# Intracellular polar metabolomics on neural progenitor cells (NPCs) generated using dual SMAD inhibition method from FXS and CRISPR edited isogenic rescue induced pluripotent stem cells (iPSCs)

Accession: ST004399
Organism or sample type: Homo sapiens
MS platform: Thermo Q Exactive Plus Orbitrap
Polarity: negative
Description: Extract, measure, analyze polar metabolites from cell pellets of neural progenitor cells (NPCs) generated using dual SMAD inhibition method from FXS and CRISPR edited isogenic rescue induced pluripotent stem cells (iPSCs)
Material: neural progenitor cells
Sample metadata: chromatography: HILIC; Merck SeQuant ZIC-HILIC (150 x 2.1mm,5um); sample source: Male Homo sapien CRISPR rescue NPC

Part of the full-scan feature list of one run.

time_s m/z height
722 169.051 1.0e5
722 204.088 9.5e4
722 170.045 8.4e4
722 118.003 6.9e4
722 349.912 6.5e4
724 312.173 1.7e5
724 136.941 7.8e4
724 132.029 6.9e4
725 254.921 3.7e5
725 331.901 2.8e5
725 426.890 2.2e5
725 138.940 8.4e4
727 235.913 6.2e5
727 236.910 4.1e5
727 297.153 3.7e5
727 139.006 2.6e5
727 248.080 1.5e5
727 134.052 9.6e4
727 205.073 9.5e4
727 292.892 9.5e4
728 348.912 3.8e5
728 109.941 2.0e5
728 468.846 1.9e5
728 270.935 9.6e4
728 408.879 5.4e5
729 486.856 2.0e5
729 332.899 1.6e5
729 136.947 1.6e5
729 504.868 1.3e5
729 155.946 7.5e4
731 80.964 5.8e5
731 175.946 4.6e5
731 139.937 2.4e5
731 450.836 1.6e5
731 254.928 1.2e5
731 89.013 7.6e4
732 313.891 6.2e5
732 232.925 2.6e5
732 432.825 1.6e5
732 94.976 1.1e5
732 111.936 7.2e4
732 141.937 7.2e4
732 171.077 6.8e4
732 98.973 6.4e4
733 326.188 1.7e5
734 407.902 2.3e5
734 296.878 1.0e5
734 295.880 1.8e5
734 485.135 1.2e5
734 338.887 7.2e4
734 485.880 7.0e4
735 236.917 1.2e5
737 253.924 5.7e5
737 314.888 3.0e5
737 208.934 1.8e5
737 170.942 1.2e5
737 484.880 2.7e5
738 133.051 3.7e5
738 408.902 9.6e4
738 154.050 7.6e4
738 310.903 6.7e4
738 210.931 6.5e4
738 378.068 1.5e5
740 174.954 1.5e5
740 179.034 6.7e4
741 80.964 5.9e5
741 174.987 7.1e4
741 91.039 6.3e4
741 167.034 6.2e4
742 134.041 9.6e4
744 478.006 1.1e5
744 89.013 1.0e5
744 162.077 9.6e4
744 140.045 7.7e4
744 158.071 7.2e4
744 144.037 6.9e4
744 484.026 1.1e5
744 503.016 1.0e5
745 80.964 5.6e5
745 204.088 8.4e4
745 141.066 8.3e4
745 203.093 8.1e4
745 142.040 8.0e4
745 213.078 7.4e4
745 199.073 7.3e4
746 519.963 3.1e5
747 145.097 3.5e5
748 209.009 6.1e5
748 94.976 1.2e5
748 319.878 8.1e4
750 362.019 6.3e5
750 133.050 5.7e5
750 320.082 4.3e5
750 320.078 4.1e5
750 165.018 3.4e5
750 442.988 2.6e5
750 302.066 2.3e5
750 320.088 1.7e5
750 320.093 8.6e4
750 320.099 8.4e4
